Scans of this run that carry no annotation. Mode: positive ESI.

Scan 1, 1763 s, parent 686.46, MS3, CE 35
368.199 6
452.234 4
458.300 31
469.003 4
543.366 9
554.480 5
556.426 10
568.325 5
571.523 7
573.377 23
588.598 22
614.618 100
624.662 10
625.500 8
641.553 10
642.536 17
644.425 4
651.401 12
656.581 8
658.441 22
668.448 37
669.506 23
670.584 5

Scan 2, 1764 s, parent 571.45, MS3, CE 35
458.380 100
543.459 96
553.433 34

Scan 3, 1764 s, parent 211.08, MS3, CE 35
125.827 6
183.132 100

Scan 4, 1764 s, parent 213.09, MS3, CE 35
70.029 22
115.901 100

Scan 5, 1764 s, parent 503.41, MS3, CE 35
258.167 4
371.256 7
486.305 100
487.430 9

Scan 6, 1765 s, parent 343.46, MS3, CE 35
132.965 4
299.876 5
325.817 9
334.866 100

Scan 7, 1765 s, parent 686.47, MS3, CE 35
267.171 5
368.329 5
424.139 11
425.283 5
429.184 8
452.187 4
458.341 27
470.146 4
501.602 5
529.292 11
538.833 5
539.512 5
543.554 10
556.182 10
570.821 9
571.492 23
573.335 15
574.359 5
588.490 21
598.669 10
609.292 6
612.515 4
614.601 100
615.404 11
624.748 11
627.468 14
633.551 5
642.350 44
643.447 5
651.461 26
658.463 15
668.673 29
669.573 26

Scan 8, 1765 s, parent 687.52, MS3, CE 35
242.139 5
317.105 15
399.202 11
425.149 7
455.681 6
496.358 4
511.243 5
530.486 5
537.248 8
538.370 11
557.367 5
572.362 8
574.442 6
589.486 15
614.539 17
615.534 100
626.015 15
642.426 17
652.579 20
668.590 4
669.548 35
670.386 10

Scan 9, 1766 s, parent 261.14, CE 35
129.037 47
146.991 17
243.091 100

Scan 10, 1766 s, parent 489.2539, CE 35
147.973 9
242.920 24
247.175 100
296.175 7
324.060 53
342.086 67
452.997 10
471.317 30

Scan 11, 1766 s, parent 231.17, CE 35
85.954 100
185.089 42
213.046 29

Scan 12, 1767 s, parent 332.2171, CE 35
199.118 6
227.099 100
314.296 22

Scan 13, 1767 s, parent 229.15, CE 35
69.975 71
85.943 8
115.884 100
183.133 100
211.104 28

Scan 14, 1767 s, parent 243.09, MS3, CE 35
129.076 57
132.004 12
197.088 100
225.052 62

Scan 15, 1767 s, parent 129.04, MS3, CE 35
83.873 100
101.020 8

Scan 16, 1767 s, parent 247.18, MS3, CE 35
148.064 100
229.182 37

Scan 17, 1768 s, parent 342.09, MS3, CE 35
195.103 14
242.876 43
296.197 22
324.137 100

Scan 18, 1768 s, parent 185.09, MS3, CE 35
72.062 8
85.954 100

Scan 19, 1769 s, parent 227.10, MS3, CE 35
198.989 100

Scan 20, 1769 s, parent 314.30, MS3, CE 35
201.006 55
215.217 13
229.155 100
243.146 11

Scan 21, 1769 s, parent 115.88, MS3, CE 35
69.967 100

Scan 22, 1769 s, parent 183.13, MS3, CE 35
69.989 91
85.989 100
114.236 13
115.216 7
138.146 24

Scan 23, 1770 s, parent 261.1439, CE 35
129.106 21
147.025 9
243.132 100

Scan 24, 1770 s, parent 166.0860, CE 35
119.906 100
149.001 10

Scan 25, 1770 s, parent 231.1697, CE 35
85.985 100
117.914 4
185.077 26
213.013 31

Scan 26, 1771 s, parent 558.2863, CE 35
244.150 100
357.390 7
541.398 6

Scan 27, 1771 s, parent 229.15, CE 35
69.892 59
86.017 4
115.975 100
132.078 7
183.154 87
211.225 14

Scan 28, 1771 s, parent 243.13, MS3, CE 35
129.049 23
132.062 12
197.092 100
224.990 69

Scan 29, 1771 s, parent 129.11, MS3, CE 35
83.941 100
101.032 13

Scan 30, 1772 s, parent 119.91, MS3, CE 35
90.996 15
92.882 52
102.908 100

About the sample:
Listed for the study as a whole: food metagenome, blank sample
Instrument: LTQ-FT (Thermo Fisher Scientific)
This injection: organism: food metagenome; food: Cheese (Parmesan)
Data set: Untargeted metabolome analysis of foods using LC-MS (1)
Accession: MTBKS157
